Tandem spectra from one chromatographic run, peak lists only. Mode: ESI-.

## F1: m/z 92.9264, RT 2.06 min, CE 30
61.010 (10), 69.914 (11), 92.926 (100)

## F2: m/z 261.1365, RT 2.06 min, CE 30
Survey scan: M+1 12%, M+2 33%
68.831 (83), 173.878 (88), 177.707 (85), 255.404 (100)

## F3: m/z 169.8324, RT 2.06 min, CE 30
132.866 (32), 134.864 (100), 169.832 (31)

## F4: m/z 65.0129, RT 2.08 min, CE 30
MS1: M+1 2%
64.005 (2), 65.013 (100)

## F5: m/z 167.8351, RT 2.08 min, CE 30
70.982 (2), 132.866 (100), 167.835 (22)

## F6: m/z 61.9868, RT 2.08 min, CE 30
61.987 (100)

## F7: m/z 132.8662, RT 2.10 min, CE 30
61.347 (2), 66.189 (2), 69.675 (2), 74.208 (2), 76.434 (2), 81.203 (3), 126.375 (3), 132.866 (100)

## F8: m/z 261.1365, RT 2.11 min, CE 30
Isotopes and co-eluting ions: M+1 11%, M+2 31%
54.143 (77), 81.566 (95), 120.402 (90), 123.615 (88), 159.368 (92), 216.432 (83), 227.467 (100), 231.675 (79), 237.457 (82)

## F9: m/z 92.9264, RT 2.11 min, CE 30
60.486 (18), 77.590 (18), 79.891 (15), 84.629 (15), 92.927 (100)

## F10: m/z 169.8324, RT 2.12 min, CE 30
67.026 (1), 132.866 (29), 134.864 (100), 169.832 (27)

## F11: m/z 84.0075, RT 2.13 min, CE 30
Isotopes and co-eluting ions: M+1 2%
54.178 (81), 57.934 (86), 67.755 (100)

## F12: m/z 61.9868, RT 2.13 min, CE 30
61.987 (100)

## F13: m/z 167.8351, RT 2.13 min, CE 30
76.920 (1), 97.896 (1), 114.006 (1), 132.866 (100), 141.018 (1), 167.835 (17)

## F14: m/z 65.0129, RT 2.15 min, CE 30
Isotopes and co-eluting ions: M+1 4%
59.389 (1), 65.013 (100)

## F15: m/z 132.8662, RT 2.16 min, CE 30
59.926 (1), 59.939 (1), 59.967 (1), 66.977 (1), 68.974 (1), 73.969 (1), 81.930 (2), 83.976 (1), 92.094 (2), 94.049 (1), 100.041 (2), 101.089 (1), 102.105 (1), 106.985 (2), 109.985 (2), 116.103 (1), 119.832 (2), 120.152 (1), 125.900 (1), 129.135 (1), 132.866 (100)

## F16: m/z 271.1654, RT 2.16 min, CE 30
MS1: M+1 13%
51.823 (46), 65.118 (43), 72.527 (46), 146.608 (49), 199.843 (52), 199.863 (100), 256.745 (49)

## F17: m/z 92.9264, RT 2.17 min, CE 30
51.247 (10), 63.634 (13), 70.211 (11), 92.927 (100)

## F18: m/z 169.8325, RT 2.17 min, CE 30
132.866 (30), 134.864 (100), 169.833 (27)

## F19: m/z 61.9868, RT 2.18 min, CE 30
61.987 (100)

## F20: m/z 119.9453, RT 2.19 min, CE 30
51.068 (3), 56.010 (3), 57.992 (3), 61.058 (4), 61.987 (100), 65.897 (3), 76.083 (3), 77.107 (3)

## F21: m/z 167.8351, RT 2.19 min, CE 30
50.026 (1), 127.918 (1), 132.866 (100), 167.835 (20)

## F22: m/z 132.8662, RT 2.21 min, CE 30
71.595 (2), 111.448 (2), 132.866 (100)

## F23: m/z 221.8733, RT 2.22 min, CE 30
61.987 (52), 159.885 (100), 201.096 (3), 221.874 (2)

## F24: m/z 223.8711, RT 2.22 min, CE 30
61.987 (63), 161.883 (100), 201.028 (3), 223.871 (3)

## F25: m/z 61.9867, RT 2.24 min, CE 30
61.987 (100)

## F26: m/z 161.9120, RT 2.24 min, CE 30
61.987 (34), 67.014 (2), 115.919 (100), 117.927 (4), 161.912 (24)

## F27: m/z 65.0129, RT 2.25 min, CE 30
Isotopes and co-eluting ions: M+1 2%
64.005 (1), 64.944 (1), 65.013 (100)

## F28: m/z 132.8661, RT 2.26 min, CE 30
60.042 (2), 98.132 (2), 132.866 (100)

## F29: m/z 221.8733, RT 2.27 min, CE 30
61.987 (62), 159.885 (100), 201.104 (3), 221.874 (3)

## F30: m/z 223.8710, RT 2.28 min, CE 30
61.987 (60), 161.883 (100), 201.026 (3), 223.871 (3)

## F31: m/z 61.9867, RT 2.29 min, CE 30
61.987 (100)

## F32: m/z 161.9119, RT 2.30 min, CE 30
52.988 (2), 61.987 (29), 115.919 (100), 117.928 (2), 161.912 (21)

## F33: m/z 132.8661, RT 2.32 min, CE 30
66.887 (2), 75.102 (2), 96.950 (2), 132.866 (100)

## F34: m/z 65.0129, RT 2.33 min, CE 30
64.005 (2), 65.013 (100)

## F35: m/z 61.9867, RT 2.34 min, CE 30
61.987 (100)

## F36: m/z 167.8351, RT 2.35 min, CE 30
132.866 (100), 146.193 (1), 167.835 (16)

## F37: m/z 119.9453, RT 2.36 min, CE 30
61.987 (100), 83.607 (5), 116.214 (5)

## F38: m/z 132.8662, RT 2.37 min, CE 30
57.283 (2), 62.133 (1), 84.048 (2), 108.370 (2), 113.349 (2), 132.866 (100)

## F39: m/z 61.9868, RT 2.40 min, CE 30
61.987 (100)

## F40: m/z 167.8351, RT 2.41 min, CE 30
132.866 (100), 167.835 (21)

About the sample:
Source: Homo sapiens
Instrument: Thermo Q Exactive Plus Orbitrap
Study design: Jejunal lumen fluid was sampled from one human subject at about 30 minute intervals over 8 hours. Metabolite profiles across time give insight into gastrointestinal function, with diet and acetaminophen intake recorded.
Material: jejunum lumen supernatant
Method: HILIC, negative mode
Time: time point 20
Run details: factor: Time point 20
Dataset: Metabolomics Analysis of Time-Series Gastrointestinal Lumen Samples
